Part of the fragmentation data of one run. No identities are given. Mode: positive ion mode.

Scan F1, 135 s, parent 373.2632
No.	m/z	norm. int.
1	295.2020	100
2	295.1878	50
3	356.1146	37
4	59.0667	5

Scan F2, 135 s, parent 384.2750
No.	m/z	norm. int.
1	179.9980	100
2	384.2753	90
3	116.0548	41
4	255.1210	27
5	88.0228	6
6	227.1388	5
7	57.0703	4
8	73.0310	1

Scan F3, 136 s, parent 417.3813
No.	m/z	norm. int.
1	417.3850	100
2	297.2017	30
3	295.1983	17
4	357.2207	12
5	296.1975	11
6	335.1338	9
7	356.2085	4
8	59.0649	1
9	88.1116	1
10	297.2303	1

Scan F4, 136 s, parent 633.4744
No.	m/z	norm. int.
1	573.4219	100
2	616.1857	20
3	633.4657	19
4	573.2850	9
5	573.2580	6
6	573.3696	5
7	377.1852	4
8	377.2044	2
9	453.1894	1

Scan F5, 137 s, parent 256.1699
No.	m/z	norm. int.
1	239.1489	100
2	163.0779	31
3	256.1668	26
4	195.9621	10
5	154.9771	10
6	59.0509	6
7	85.0465	4
8	170.0870	3
9	85.0376	3
10	127.0902	3

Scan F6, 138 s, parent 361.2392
No.	m/z	norm. int.
1	361.2362	100
2	240.9900	73
3	301.2071	60
4	301.0417	13
5	282.9243	10
6	344.1670	6
7	301.0637	5
8	257.0060	2
9	164.0813	2
10	154.9359	2

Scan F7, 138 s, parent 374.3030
No.	m/z	norm. int.
1	374.3040	100
2	357.3036	30
3	316.1627	26
4	88.1166	19
5	329.0182	15
6	357.2502	12
7	357.1956	9
8	249.1642	5
9	283.2722	3

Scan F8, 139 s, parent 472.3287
No.	m/z	norm. int.
1	472.3273	100
2	315.1853	19
3	427.3099	12
4	277.2116	3
5	165.0944	3
6	233.1950	2
7	121.0672	2
8	411.9607	2
9	412.1756	2
10	367.9413	2

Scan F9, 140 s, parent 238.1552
No.	m/z	norm. int.
1	238.1542	100
2	84.0825	16
3	221.1490	5

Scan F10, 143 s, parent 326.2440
No.	m/z	norm. int.
1	309.2213	100
2	73.0281	39
3	88.1135	27
4	87.0469	11

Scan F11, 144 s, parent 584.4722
No.	m/z	norm. int.
1	567.4574	100
2	480.2419	74
3	567.4246	43
4	524.1655	41
5	133.0869	21
6	285.2800	20
7	89.0633	6

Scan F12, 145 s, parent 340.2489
No.	m/z	norm. int.
1	323.1788	100
2	213.1316	61
3	211.1043	40
4	88.1073	39
5	211.0940	30
6	323.2587	25
7	57.0690	21

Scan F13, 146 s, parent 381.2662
No.	m/z	norm. int.
1	321.2129	100
2	260.9581	24
3	216.9317	17
4	172.9453	16
5	84.0804	8
6	154.9283	3
7	339.2199	2
8	321.0042	2
9	233.1503	2

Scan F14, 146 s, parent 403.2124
No.	m/z	norm. int.
1	403.2078	100
2	238.9203	16
3	194.9306	9
4	236.9413	5

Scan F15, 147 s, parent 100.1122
No.	m/z	norm. int.
1	55.0576	100
2	83.0876	97
3	100.1152	97
4	58.0703	5
5	53.0410	3
6	51.0249	2
7	58.0655	2
8	53.0438	1

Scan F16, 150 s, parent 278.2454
No.	m/z	norm. int.
1	158.0123	100
2	98.9756	28
3	218.0687	27
4	278.2457	15
5	218.0298	14
6	100.1129	6
7	104.9901	4

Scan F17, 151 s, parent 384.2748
No.	m/z	norm. int.
1	384.2707	100
2	255.1268	43
3	227.1259	43
4	324.1255	13
5	367.2423	8
6	133.0901	5
7	73.0294	5
8	57.0769	3
9	121.0579	3
10	57.0724	1

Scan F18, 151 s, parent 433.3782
No.	m/z	norm. int.
1	433.3807	100
2	360.2899	29

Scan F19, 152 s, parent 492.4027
No.	m/z	norm. int.
1	475.2977	100
2	363.1794	93
3	419.2277	69
4	433.2741	64
5	102.1236	48
6	251.0473	39
7	307.1035	33
8	363.1654	22
9	163.0174	20
10	475.3136	17

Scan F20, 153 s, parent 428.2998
No.	m/z	norm. int.
1	428.2991	100
2	271.1522	23
3	299.1534	19
4	102.1280	17
5	411.1828	14
6	271.1685	9
7	121.0635	5
8	88.1136	4
9	411.1628	3
10	100.1053	3

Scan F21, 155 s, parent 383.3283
No.	m/z	norm. int.
1	383.3280	100
2	322.9931	30
3	130.9336	15
4	323.2280	9
5	172.9797	8
6	301.2093	8
7	218.9170	5
8	314.9341	4
9	278.9710	4
10	180.9771	3

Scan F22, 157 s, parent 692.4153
No.	m/z	norm. int.
1	675.3972	100
2	692.4199	74
3	545.2735	12
4	119.0865	9
5	632.1580	7
6	632.1806	6
7	541.3077	6
8	295.1227	4
9	619.3313	4
10	601.3255	3

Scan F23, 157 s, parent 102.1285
No.	m/z	norm. int.
1	102.1297	100
2	60.0471	26
3	60.0842	21
4	58.0643	1
5	74.1025	1
6	57.0691	1

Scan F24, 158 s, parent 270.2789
No.	m/z	norm. int.
1	270.2782	100
2	133.0809	8
3	235.1247	4
4	223.1126	4
5	112.0822	3
6	101.0349	3
7	99.0802	1

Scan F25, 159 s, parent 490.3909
No.	m/z	norm. int.
1	310.2159	100
2	100.1142	86
3	309.2132	78
4	370.2249	43
5	455.3203	38
6	88.1145	21
7	430.2093	18
8	310.1782	16
9	391.2928	9

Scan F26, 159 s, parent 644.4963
No.	m/z	norm. int.
1	644.4921	100
2	459.2897	27
3	177.1109	5
4	133.0882	5
5	89.0587	2
6	133.0824	1

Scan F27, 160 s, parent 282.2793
No.	m/z	norm. int.
1	282.2766	100
2	265.2504	15
3	247.2407	11
4	135.1143	7
5	222.0663	5
6	128.1118	4
7	69.0760	4
8	55.0563	4
9	121.0998	3
10	114.0906	3

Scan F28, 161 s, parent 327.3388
No.	m/z	norm. int.
1	98.9851	100
2	250.9987	73
3	174.9938	73
4	215.0237	33
5	153.0668	16
6	309.2073	11
7	152.0614	10
8	251.0484	8
9	153.0722	8
10	151.0524	8

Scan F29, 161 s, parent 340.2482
No.	m/z	norm. int.
1	340.2481	100
2	211.0947	39
3	59.0647	15
4	73.0290	10
5	323.1694	5
6	57.0720	4

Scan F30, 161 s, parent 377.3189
No.	m/z	norm. int.
1	256.9643	100
2	362.1859	17
3	98.9771	6
4	347.1687	5
5	274.9782	4
6	214.9530	3
7	317.0262	2
8	196.9177	2
9	149.0193	2
10	123.1211	2

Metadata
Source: Homo sapiens
Study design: Study of how chronic exercise training and an acute exercise session affect metabolic risk factors and adipose tissue in overweight adults. Adipose tissue was sampled before and one hour after a 1 h exercise session. Pooled plasma, lipid standards and experiment pools serve as controls.
Run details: treatment: one hour after acute exercise; method: QTOF positive mode; material: subcutaneous adipose tissue
Data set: Metabolomics Workbench ST000777 - GNPS - Metabolic Adaptations to Chronic and Acute Exercise in Overweight Adults (ATX-Study) preliminary data
